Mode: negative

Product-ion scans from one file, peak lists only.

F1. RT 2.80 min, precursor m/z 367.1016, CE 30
191.053:100 96.862:31 72.698:25

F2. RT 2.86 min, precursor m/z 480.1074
480.107:100

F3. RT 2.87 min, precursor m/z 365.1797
365.180:100 186.110:17 187.113:1

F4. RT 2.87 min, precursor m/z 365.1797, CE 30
365.180:100 96.860:27

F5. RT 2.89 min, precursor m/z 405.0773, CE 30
359.072:100

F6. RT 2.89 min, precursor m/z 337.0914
337.091:100

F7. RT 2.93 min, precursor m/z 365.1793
365.180:100

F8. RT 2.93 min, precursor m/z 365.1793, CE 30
365.180:100

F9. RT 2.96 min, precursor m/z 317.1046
317.105:100

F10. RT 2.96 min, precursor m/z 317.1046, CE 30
317.104:100

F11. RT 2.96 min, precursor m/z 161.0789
161.079:100

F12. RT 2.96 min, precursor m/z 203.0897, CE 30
59.012:100

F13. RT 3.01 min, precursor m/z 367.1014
367.101:100

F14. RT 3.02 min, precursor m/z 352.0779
352.078:100

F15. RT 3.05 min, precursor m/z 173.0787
173.079:100

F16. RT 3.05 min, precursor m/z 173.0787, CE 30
111.079:100 173.079:39 83.048:7 129.089:5

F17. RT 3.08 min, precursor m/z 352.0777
352.078:100 351.070:18

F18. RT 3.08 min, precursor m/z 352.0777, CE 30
191.053:100 352.076:50

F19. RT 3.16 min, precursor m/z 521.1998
521.200:100

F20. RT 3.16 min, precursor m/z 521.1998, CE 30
329.137:100

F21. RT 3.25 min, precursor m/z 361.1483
361.148:100

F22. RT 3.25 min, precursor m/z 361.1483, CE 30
199.094:100 155.105:77 96.860:74

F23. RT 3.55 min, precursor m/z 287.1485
287.149:100

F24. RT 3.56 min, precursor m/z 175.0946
175.095:100

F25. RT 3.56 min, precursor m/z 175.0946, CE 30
146.958:100 175.094:45 113.058:26 118.963:22 131.068:19 129.052:16 85.063:11 101.058:10 85.027:7

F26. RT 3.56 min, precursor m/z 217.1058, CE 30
59.012:100 113.094:8 96.859:8

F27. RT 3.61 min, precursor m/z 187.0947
187.095:100

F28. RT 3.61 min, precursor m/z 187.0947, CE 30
125.094:100 187.095:42 97.063:8 116.993:3 158.890:3

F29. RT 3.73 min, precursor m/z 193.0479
193.048:100

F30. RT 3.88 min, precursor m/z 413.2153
413.215:100

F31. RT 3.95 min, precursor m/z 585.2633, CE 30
96.863:100 96.856:63

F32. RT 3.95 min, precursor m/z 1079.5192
1079.520:100 585.263:44 586.263:8

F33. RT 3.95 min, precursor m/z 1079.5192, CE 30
96.857:100 96.864:80

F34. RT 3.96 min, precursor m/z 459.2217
459.222:100

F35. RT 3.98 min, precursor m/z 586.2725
586.273:100

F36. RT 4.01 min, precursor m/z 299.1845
299.185:100

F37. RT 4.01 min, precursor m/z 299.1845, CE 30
299.185:100

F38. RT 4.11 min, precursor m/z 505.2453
505.246:100

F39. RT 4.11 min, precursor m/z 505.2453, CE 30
96.862:100

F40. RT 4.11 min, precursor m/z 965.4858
505.246:100 965.486:71 919.481:36 920.483:17 506.248:14 921.486:5

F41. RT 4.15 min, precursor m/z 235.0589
235.059:100

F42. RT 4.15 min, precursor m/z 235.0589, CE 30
235.059:100 163.037:98

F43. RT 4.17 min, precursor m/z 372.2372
372.237:100

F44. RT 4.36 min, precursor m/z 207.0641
207.064:100

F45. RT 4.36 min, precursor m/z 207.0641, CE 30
207.063:100 135.042:24 162.980:23 179.032:21 161.021:11 118.990:10 134.034:6

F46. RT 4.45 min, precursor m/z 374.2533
374.253:100

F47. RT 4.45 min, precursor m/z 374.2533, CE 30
72.212:100 96.863:83 96.856:44

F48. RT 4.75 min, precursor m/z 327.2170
327.217:100 327.258:1

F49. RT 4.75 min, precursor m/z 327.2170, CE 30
327.216:100 211.131:27

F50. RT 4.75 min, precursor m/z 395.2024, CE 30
349.198:100 233.114:77

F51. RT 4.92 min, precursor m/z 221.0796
221.080:100

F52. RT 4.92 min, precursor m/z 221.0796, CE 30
221.079:100 179.032:49 135.042:47 96.860:7

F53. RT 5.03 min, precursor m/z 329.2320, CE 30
329.232:100 211.130:45 229.143:28

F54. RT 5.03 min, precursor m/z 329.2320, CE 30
329.232:100

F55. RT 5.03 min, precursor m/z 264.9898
264.990:100 260.995:14 255.005:10 258.999:10 262.993:8 257.002:6 253.008:5 249.014:4 251.012:3 247.018:2 245.021:2

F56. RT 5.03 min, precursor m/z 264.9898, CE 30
112.983:100 68.994:80

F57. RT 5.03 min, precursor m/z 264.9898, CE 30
112.982:100

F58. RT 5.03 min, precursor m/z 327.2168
327.217:100

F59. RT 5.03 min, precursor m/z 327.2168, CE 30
171.100:100 327.215:66 137.094:26 201.111:24

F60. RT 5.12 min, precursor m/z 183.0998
183.100:100 139.110:22 140.113:2
